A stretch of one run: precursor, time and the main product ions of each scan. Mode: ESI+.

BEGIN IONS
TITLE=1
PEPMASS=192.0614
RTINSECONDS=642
128.019 100
146.032 21
129.022 16
100.025 16
110.010 12
130.018 11
151.035 11
105.004 8
59.050 7
86.994 7
82.015 5
118.035 5
END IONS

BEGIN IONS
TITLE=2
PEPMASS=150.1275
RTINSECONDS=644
150.128 100
128.019 40
89.060 36
100.025 17
146.032 11
105.004 7
118.035 6
82.015 5
86.994 5
134.062 5
148.114 4
110.010 4
135.106 3
129.022 2
END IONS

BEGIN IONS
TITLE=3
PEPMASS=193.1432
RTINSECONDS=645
128.019 100
146.030 21
130.018 21
129.022 19
100.025 16
110.010 13
151.035 10
105.004 9
59.050 9
86.994 7
82.015 6
118.035 5
89.060 5
148.027 4
END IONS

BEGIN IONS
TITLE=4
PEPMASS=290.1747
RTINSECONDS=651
290.175 100
90.978 33
140.144 30
135.046 23
189.094 23
219.104 16
220.937 7
269.060 7
149.024 5
251.279 4
101.062 4
83.986 4
97.092 4
86.039 4
END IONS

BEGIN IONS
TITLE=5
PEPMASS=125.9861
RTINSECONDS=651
124.087 100
124.078 13
83.062 5
END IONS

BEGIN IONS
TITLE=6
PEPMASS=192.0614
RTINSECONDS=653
128.019 100
146.030 23
100.025 16
129.022 15
110.010 12
151.035 11
130.019 11
59.050 8
105.004 8
86.994 8
82.015 6
118.035 5
END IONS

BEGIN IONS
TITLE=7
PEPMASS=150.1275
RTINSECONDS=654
150.128 100
128.019 39
89.060 37
100.025 16
146.030 11
105.004 9
118.035 8
134.060 6
86.994 5
129.022 5
148.114 4
110.010 4
82.015 3
135.105 2
END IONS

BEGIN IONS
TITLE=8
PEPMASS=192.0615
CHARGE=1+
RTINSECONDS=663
128.019 100
100.025 23
146.030 20
129.022 17
110.010 13
130.018 12
86.994 12
105.004 12
151.035 11
59.050 9
82.014 7
118.035 7
END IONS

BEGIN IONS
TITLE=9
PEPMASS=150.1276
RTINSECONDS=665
150.128 100
89.060 26
128.019 20
100.025 10
105.004 5
146.032 5
148.114 4
135.106 4
86.994 3
118.037 3
82.015 3
129.022 2
134.062 2
110.010 1
68.984 1
END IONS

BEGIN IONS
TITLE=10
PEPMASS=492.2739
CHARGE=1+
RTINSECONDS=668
299.164 100
72.082 69
201.055 26
300.168 21
271.170 20
243.101 19
244.112 17
173.062 15
421.208 15
202.065 11
215.110 10
201.094 10
185.098 7
189.057 7
299.133 6
135.045 5
69.071 5
257.120 4
END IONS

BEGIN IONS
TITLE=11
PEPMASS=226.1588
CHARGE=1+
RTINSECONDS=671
90.977 100
226.159 91
117.982 17
95.087 11
161.971 6
163.966 6
116.973 6
100.113 5
81.071 4
119.976 4
END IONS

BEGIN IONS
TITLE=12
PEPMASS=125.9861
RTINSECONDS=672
124.087 100
END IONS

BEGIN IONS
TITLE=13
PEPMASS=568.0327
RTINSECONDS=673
149.023 100
568.033 43
164.047 33
220.109 22
177.055 21
348.927 20
346.928 11
135.044 11
350.929 9
290.865 7
219.102 6
292.863 6
498.957 6
347.926 6
496.959 5
349.919 5
END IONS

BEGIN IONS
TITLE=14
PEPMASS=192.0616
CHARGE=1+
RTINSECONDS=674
128.019 100
100.025 24
146.030 22
129.020 15
130.017 14
105.004 13
151.035 13
110.009 12
59.050 11
86.993 11
82.015 8
118.037 6
68.984 5
END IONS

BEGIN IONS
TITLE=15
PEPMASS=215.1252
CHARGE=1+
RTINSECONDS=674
215.125 100
213.147 9
173.083 6
181.124 5
88.077 4
213.235 4
135.119 3
111.046 3
END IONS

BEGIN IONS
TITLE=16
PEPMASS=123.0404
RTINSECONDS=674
83.062 100
88.025 65
106.067 37
92.119 35
END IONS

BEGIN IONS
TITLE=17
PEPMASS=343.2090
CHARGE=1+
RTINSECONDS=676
343.208 100
240.235 12
89.061 10
276.320 5
258.987 5
170.863 5
201.797 5
69.046 5
102.032 5
52.075 4
END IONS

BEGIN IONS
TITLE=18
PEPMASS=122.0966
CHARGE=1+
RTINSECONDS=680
122.097 100
END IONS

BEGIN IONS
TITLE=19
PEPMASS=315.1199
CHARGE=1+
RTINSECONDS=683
315.121 100
92.117 26
95.087 23
279.236 14
69.071 14
116.072 12
227.204 9
313.239 8
111.089 8
83.087 8
97.103 8
238.811 7
82.969 7
243.267 7
93.071 7
END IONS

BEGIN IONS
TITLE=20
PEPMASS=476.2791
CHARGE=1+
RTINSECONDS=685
405.206 100
72.082 74
135.044 62
406.209 34
348.136 13
375.196 13
263.070 9
349.142 9
293.080 9
275.075 8
347.206 8
305.086 6
319.138 6
247.079 5
136.049 5
235.078 5
276.082 5
292.076 5
END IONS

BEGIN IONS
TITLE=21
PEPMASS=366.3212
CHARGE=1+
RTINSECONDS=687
151.097 100
89.060 65
92.117 16
366.319 10
254.317 9
133.086 8
302.109 7
108.922 7
170.918 7
65.085 5
END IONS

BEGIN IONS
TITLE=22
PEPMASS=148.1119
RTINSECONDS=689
123.965 100
148.112 33
64.928 20
105.954 7
135.106 4
END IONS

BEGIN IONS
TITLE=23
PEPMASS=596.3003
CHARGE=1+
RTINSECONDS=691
525.227 100
373.180 80
346.120 70
135.046 64
403.190 57
303.065 43
526.231 41
468.158 39
347.125 26
72.082 26
304.072 25
360.135 24
374.183 21
404.196 19
317.123 17
345.186 16
275.071 14
469.161 14
END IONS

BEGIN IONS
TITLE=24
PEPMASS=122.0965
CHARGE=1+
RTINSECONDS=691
122.097 100
END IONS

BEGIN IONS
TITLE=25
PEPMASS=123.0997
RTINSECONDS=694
123.101 100
83.062 13
END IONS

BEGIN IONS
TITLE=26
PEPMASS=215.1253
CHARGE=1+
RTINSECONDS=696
215.125 100
213.147 12
88.077 9
80.949 8
95.086 6
177.849 5
184.993 5
57.898 4
END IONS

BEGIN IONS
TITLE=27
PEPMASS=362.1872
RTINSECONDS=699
147.080 100
90.977 68
158.964 25
151.097 18
226.952 17
89.061 14
148.084 13
92.118 6
END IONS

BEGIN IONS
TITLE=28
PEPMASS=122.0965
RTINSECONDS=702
122.097 100
83.062 1
END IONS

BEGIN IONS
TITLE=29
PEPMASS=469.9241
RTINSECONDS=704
129.988 100
239.148 56
90.977 53
265.962 52
89.060 51
133.086 37
158.966 21
226.954 19
92.118 17
197.977 17
283.179 8
240.155 6
130.992 5
395.358 4
172.819 4
END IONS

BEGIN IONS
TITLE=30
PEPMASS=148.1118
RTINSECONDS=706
123.965 100
148.112 35
64.928 20
105.956 5
END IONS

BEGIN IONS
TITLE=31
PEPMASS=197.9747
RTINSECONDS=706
90.977 100
74.097 33
100.076 11
62.983 10
129.989 7
END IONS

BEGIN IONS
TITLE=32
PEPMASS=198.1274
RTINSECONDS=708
90.977 100
198.128 66
74.097 24
100.076 8
62.983 6
129.989 5
END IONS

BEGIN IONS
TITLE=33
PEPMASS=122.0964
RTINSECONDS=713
122.097 100
83.062 1
END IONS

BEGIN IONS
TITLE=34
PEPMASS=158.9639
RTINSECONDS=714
90.977 100
72.082 12
END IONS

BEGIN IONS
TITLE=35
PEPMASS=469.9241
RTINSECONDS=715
129.988 100
265.962 65
89.060 55
90.977 50
158.966 27
226.955 23
133.088 22
197.977 21
92.118 8
367.123 8
239.151 6
283.179 6
154.047 5
166.137 5
END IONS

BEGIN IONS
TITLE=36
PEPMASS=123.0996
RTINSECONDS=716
123.101 100
83.062 31
92.117 5
END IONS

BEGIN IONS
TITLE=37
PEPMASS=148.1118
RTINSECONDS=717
123.965 100
148.112 53
64.928 22
105.954 7
135.106 6
END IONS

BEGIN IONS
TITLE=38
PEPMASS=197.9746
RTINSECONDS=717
90.977 100
74.097 33
100.076 10
62.983 8
129.989 6
END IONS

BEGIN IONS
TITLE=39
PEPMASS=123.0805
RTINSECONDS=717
123.082 100
83.061 57
END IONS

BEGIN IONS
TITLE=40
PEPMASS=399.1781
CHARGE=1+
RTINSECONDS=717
296.295 100
297.303 21
399.179 20
397.326 20
95.018 13
296.264 6
57.071 4
END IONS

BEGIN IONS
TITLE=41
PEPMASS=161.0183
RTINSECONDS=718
90.977 100
72.082 20
146.084 11
80.949 9
112.133 4
102.068 4
END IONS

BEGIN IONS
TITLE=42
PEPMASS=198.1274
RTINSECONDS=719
90.977 100
198.128 89
74.097 25
100.076 7
62.983 6
END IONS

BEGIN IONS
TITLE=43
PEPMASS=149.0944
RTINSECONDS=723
67.030 100
108.069 22
107.061 7
149.095 4
END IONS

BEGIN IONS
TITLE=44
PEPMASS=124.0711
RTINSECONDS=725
82.053 100
83.061 29
83.057 5
122.073 4
END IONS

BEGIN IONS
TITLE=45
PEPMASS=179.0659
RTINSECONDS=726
137.082 100
95.061 22
138.086 7
68.050 5
END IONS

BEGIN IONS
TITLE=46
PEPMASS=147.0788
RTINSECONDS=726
67.030 100
108.069 31
147.079 9
107.061 7
105.045 4
END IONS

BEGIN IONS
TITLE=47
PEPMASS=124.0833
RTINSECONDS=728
124.087 100
82.053 96
83.061 15
83.057 5
84.056 4
END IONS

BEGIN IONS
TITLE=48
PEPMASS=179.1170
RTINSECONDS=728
137.082 100
95.061 24
138.087 6
120.056 5
68.050 5
END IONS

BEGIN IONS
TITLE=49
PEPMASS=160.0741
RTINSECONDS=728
120.056 100
79.030 56
68.050 36
93.045 33
121.065 9
138.066 5
END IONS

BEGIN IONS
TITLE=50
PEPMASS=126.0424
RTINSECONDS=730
124.087 100
84.056 57
83.062 29
83.057 8
82.054 5
END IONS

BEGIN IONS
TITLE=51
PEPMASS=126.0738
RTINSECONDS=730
124.087 100
84.056 65
83.062 33
83.057 10
82.053 6
END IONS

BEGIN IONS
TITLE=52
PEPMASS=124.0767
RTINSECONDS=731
82.053 100
83.061 11
84.056 7
83.057 5
END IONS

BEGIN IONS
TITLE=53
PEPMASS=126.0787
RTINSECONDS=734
124.087 100
84.056 79
83.062 29
83.057 14
82.053 8
85.060 4
END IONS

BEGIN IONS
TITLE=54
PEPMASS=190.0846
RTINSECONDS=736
149.082 100
67.030 22
121.064 21
148.089 14
148.076 8
107.062 8
120.057 7
141.067 7
150.088 6
173.085 6
132.057 5
END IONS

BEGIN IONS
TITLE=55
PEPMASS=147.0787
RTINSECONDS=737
67.030 100
108.069 15
147.079 12
105.045 8
END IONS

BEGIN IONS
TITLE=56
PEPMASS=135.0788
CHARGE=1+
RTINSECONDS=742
93.045 100
94.053 100
135.079 85
95.061 19
84.033 12
68.051 4
108.070 4
83.025 4
END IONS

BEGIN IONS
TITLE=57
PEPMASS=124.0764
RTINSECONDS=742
82.053 100
84.056 11
83.061 7
83.056 6
END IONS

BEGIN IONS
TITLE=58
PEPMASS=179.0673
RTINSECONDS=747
137.082 100
95.061 26
138.087 6
161.082 6
68.050 5
120.056 5
END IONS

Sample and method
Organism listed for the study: Law enforcement seizures, Powder
Preparation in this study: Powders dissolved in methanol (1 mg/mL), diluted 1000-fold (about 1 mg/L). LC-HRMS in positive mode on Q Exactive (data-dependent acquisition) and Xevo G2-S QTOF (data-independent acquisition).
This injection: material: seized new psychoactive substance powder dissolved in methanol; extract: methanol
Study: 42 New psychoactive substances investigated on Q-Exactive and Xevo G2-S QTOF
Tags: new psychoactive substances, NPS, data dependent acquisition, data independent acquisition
